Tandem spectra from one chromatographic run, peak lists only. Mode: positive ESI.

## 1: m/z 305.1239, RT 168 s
mz,intensity
149.036,9
185.061,9
189.041,23
211.143,10
215.065,9
232.060,8
233.072,19
241.075,10
251.080,35
255.899,9
267.133,27
277.101,13
282.121,100
284.120,9

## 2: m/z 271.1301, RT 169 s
mz,intensity
94.030,10
174.077,11
205.093,10
233.071,9
234.951,42
239.946,18
248.947,11
249.117,17
252.960,32
254.914,9
254.968,13
255.050,11
260.916,10
271.131,100

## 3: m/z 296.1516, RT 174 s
mz,intensity
147.019,3
161.070,3
193.067,3
198.079,3
202.104,7
207.073,3
212.922,3
237.039,3
249.127,3
257.900,3
263.106,3
266.950,8
294.153,6
296.152,100

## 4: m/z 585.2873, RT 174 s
mz,intensity
293.164,7
305.982,10
337.067,7
375.454,7
390.343,8
435.108,7
459.818,7
486.973,10
504.270,9
513.781,9
573.754,9
582.695,7
583.295,68
585.291,100

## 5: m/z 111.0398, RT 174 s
mz,intensity
79.023,50
81.521,37
88.028,45
90.488,52
98.512,100
98.591,9
99.535,41
99.809,13

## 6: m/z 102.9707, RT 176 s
mz,intensity
82.069,3
84.960,100
84.993,12
88.023,31
90.018,14
97.029,13
102.969,25

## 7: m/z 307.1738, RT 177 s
mz,intensity
89.060,100
107.068,14
133.085,86
144.080,27
166.087,36
173.083,14
177.115,58
188.101,40
193.068,36
221.136,19
239.150,27
283.177,53
284.174,14
305.157,73

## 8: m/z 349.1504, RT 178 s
mz,intensity
181.040,4
189.041,18
207.054,8
207.081,4
233.069,12
251.079,8
259.080,4
277.095,18
321.120,8
326.147,100
326.652,28
327.153,5
328.145,4
349.150,4

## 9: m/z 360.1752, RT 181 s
mz,intensity
129.053,24
133.091,20
147.031,20
157.066,18
177.127,18
255.871,37
292.853,27
313.175,22
318.077,18
329.685,18
330.186,20
340.175,19
358.166,19
360.174,100

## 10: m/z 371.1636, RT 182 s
mz,intensity
163.032,6
189.042,12
207.056,15
233.070,23
251.080,16
277.096,23
278.099,6
303.114,7
321.121,5
348.159,100
348.665,38
349.170,5
365.137,4
369.297,4

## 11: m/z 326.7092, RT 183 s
mz,intensity
89.060,100
133.087,82
167.068,19
175.093,16
177.113,57
185.902,17
221.139,21
261.095,16
283.177,34
297.100,59
298.107,20
305.145,17
306.114,19
310.909,18

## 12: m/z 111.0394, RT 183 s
mz,intensity
83.326,8
87.006,31
88.022,60
98.384,8
98.512,26
99.532,100
107.524,25

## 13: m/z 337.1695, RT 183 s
mz,intensity
89.057,14
174.075,7
185.909,6
189.050,6
193.070,6
196.087,5
233.069,8
277.098,9
282.040,5
290.896,7
306.903,6
315.156,24
335.167,6
337.170,100

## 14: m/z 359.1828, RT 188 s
mz,intensity
89.059,12
133.087,8
177.111,5
196.088,6
207.057,5
210.117,5
213.005,5
227.061,11
233.075,8
277.108,6
337.040,6
337.168,15
351.199,11
359.181,100

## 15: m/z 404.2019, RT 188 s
mz,intensity
133.086,7
161.098,5
219.080,4
252.130,4
305.157,4
333.812,4
334.863,4
350.088,5
358.148,4
384.204,9
388.895,5
401.692,17
402.227,4
404.202,100

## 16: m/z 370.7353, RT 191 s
mz,intensity
89.060,69
107.075,13
133.086,100
157.090,11
166.088,15
171.068,10
177.113,52
208.132,9
235.050,13
265.162,12
276.872,10
327.212,10
336.892,10
362.712,9

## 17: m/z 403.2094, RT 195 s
mz,intensity
89.060,67
107.070,10
124.081,9
131.070,5
133.086,100
155.099,9
175.095,5
177.112,87
199.127,11
221.141,19
243.151,6
265.166,6
283.175,17
403.211,32

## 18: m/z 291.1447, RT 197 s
mz,intensity
89.061,4
157.085,5
189.046,5
196.083,6
207.060,6
208.069,3
218.100,5
233.072,16
240.112,6
251.079,15
262.125,12
271.130,5
277.096,12
291.145,100

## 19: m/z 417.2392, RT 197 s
mz,intensity
89.061,100
133.086,95
134.089,12
144.076,16
166.090,28
177.112,53
188.105,29
210.118,20
221.138,24
232.132,20
283.174,24
327.204,13
331.172,10
417.241,21

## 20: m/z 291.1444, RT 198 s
mz,intensity
89.066,34
152.953,27
157.082,25
202.106,24
204.960,29
207.049,23
248.943,33
260.906,21
261.911,21
268.904,25
270.079,23
271.921,28
277.095,33
291.147,100

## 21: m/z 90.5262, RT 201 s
mz,intensity
79.039,100
88.046,62
88.545,41

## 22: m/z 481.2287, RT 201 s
mz,intensity
89.083,75
133.120,85
177.157,44
193.116,69
219.138,35
243.184,54
263.174,42
307.213,34
458.349,90
458.845,48
462.366,40
462.878,39
463.378,38
473.367,100

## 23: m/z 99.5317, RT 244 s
mz,intensity
81.872,22
82.018,23
88.025,100
90.974,8
91.949,5
97.031,60

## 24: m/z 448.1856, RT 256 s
mz,intensity
133.085,41
161.111,25
262.920,47
263.909,26
265.199,25
283.176,28
288.983,40
315.154,26
332.364,27
374.807,43
410.836,27
427.895,32
445.267,28
448.188,100

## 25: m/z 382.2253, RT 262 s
mz,intensity
89.062,3
103.075,12
117.089,5
133.084,9
161.116,4
180.114,5
212.114,4
251.081,5
306.185,4
314.853,5
379.718,11
380.218,5
380.236,4
382.226,100

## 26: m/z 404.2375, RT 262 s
mz,intensity
103.076,9
117.093,4
133.081,2
147.102,5
180.104,2
196.910,3
202.124,6
209.133,4
224.131,3
388.893,4
401.224,3
401.732,7
402.227,3
404.239,100

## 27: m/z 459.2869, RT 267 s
mz,intensity
89.060,31
103.076,100
117.091,47
129.090,10
133.087,37
147.100,36
158.093,8
161.117,16
177.112,31
191.128,8
267.183,9
277.098,9
297.189,10
457.237,8

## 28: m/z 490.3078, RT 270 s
mz,intensity
89.059,50
103.076,100
104.080,20
117.091,100
131.107,30
133.085,43
147.100,70
161.119,35
177.110,81
191.130,24
217.118,20
267.178,19
325.224,17
490.304,65

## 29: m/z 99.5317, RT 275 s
mz,intensity
88.021,9
91.031,30
97.028,100

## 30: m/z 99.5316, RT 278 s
mz,intensity
79.018,100
82.013,47
82.024,96

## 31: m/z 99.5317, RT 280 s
mz,intensity
80.997,100
88.022,50

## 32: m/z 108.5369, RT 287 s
mz,intensity
87.005,33
88.024,41
96.012,100
97.031,88

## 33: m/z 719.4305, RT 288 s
mz,intensity
117.091,11
133.084,7
147.102,8
177.112,7
197.187,6
341.209,6
382.830,5
458.814,5
474.757,6
544.325,5
716.420,7
716.958,13
717.452,13
719.430,100

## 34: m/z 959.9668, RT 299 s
mz,intensity
212.908,10
407.064,7
494.759,11
537.798,8
693.672,7
741.903,15
743.919,7
777.683,7
802.967,11
835.966,8
837.631,12
846.737,8
925.095,8
959.974,100

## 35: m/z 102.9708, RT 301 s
mz,intensity
79.017,14
84.961,100
85.054,3
88.022,27
89.097,5
97.032,22
101.029,10
102.973,20

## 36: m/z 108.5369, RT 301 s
mz,intensity
79.018,93
91.026,83
97.031,100

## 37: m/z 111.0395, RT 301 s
mz,intensity
88.023,100
91.028,53
96.015,47
97.031,61
100.035,47

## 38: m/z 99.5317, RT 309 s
mz,intensity
82.010,11
99.530,100

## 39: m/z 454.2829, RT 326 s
mz,intensity
87.083,4
89.060,5
103.075,17
117.092,5
131.107,6
133.087,15
147.101,8
161.118,3
177.112,7
187.112,3
189.113,4
209.125,3
451.780,9
454.282,100

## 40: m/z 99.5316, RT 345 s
mz,intensity
79.018,35
80.996,13
88.023,100
97.029,20

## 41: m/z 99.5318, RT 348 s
mz,intensity
79.019,78
88.026,100
99.531,94

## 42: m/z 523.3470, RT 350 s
mz,intensity
89.062,36
103.076,84
117.091,100
133.086,23
147.101,24
161.117,15
165.101,21
175.134,23
177.110,19
205.143,45
219.159,21
235.157,17
507.493,22
523.342,22

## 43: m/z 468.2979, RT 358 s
mz,intensity
117.091,11
131.108,4
147.102,8
161.115,4
175.131,4
194.127,4
227.205,8
259.152,4
465.291,11
465.790,8
465.819,7
466.264,6
466.497,4
468.298,100

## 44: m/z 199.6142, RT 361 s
mz,intensity
109.092,46
137.150,37
149.014,67
160.097,23
167.023,100
179.103,44
182.980,17
188.106,69
188.123,38
192.180,25
197.113,67

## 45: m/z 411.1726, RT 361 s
mz,intensity
225.152,8
241.152,8
243.164,21
261.176,18
278.178,6
279.186,6
287.189,18
313.204,8
331.213,26
332.222,10
349.228,8
391.858,6
393.167,20
411.173,100

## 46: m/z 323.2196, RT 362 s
mz,intensity
147.115,6
152.978,5
230.929,13
233.045,5
239.039,7
245.102,8
265.128,6
269.142,5
278.121,6
288.929,5
301.672,7
307.183,6
321.246,11
323.220,100

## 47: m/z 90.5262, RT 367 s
mz,intensity
79.018,100
88.023,93
88.528,51

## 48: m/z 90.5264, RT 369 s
mz,intensity
88.023,100
89.025,49

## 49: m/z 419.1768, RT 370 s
mz,intensity
222.975,7
231.097,6
231.164,7
301.051,6
309.179,7
323.948,8
333.251,7
341.267,42
359.968,9
365.137,9
383.159,22
384.161,11
401.171,23
419.179,100

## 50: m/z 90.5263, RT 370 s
mz,intensity
79.023,21
81.520,3
88.025,100

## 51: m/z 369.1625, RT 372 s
mz,intensity
106.073,10
136.923,20
172.949,20
173.941,11
190.955,68
199.102,11
208.964,16
246.156,11
321.121,10
346.156,12
351.144,18
354.065,10
367.205,10
369.162,100

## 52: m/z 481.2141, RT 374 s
mz,intensity
207.055,17
227.199,11
243.166,16
251.075,13
287.190,20
349.180,11
357.231,14
375.202,11
375.236,27
399.486,9
401.258,15
402.265,10
419.263,37
481.215,100

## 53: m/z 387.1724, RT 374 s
mz,intensity
172.940,11
190.952,31
267.172,11
277.133,9
328.385,13
333.156,10
350.864,16
351.143,18
368.874,14
369.161,100
370.177,18
371.156,21
371.178,13
387.170,78

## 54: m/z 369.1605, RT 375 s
mz,intensity
157.081,13
172.943,13
190.956,61
208.961,20
212.921,13
217.104,25
251.080,17
299.065,17
328.196,15
347.388,15
351.164,20
366.210,17
366.902,15
369.160,100

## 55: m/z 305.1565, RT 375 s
mz,intensity
91.052,4
149.022,5
188.909,8
258.141,5
271.196,1
271.784,2
275.152,15
289.013,3
290.896,6
293.159,6
303.163,7
305.159,100

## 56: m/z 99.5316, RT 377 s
mz,intensity
79.019,15
82.942,4
88.023,30
97.009,11
97.029,100

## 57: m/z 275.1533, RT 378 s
mz,intensity
119.103,21
183.078,27
189.040,37
189.104,30
194.915,30
222.935,23
227.203,21
232.924,27
249.066,21
251.084,22
257.135,23
273.108,40
273.323,23
275.156,100

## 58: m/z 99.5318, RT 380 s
mz,intensity
79.017,58
88.023,100
88.074,5
91.025,34
96.938,4
97.009,15
97.032,49

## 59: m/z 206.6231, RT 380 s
mz,intensity
82.978,20
95.086,26
96.996,26
97.063,28
121.098,28
131.003,46
149.014,28
152.955,22
164.974,26
167.025,100
185.036,33
191.811,24
195.112,45
204.117,25

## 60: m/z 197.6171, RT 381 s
mz,intensity
109.098,28
112.032,35
131.003,42
135.137,30
149.011,53
155.144,27
155.959,34
167.021,100
171.099,34
176.953,44
185.963,40
186.109,56
190.032,27
195.113,52

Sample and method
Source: Homo sapiens
Acquired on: maXis
Method: C18 reverse phase, ESI positive, maXis
Extract: ethanol-water 1:1
Clinical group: healthy
Material: facial skin swab
Project: Shiseido skin samples
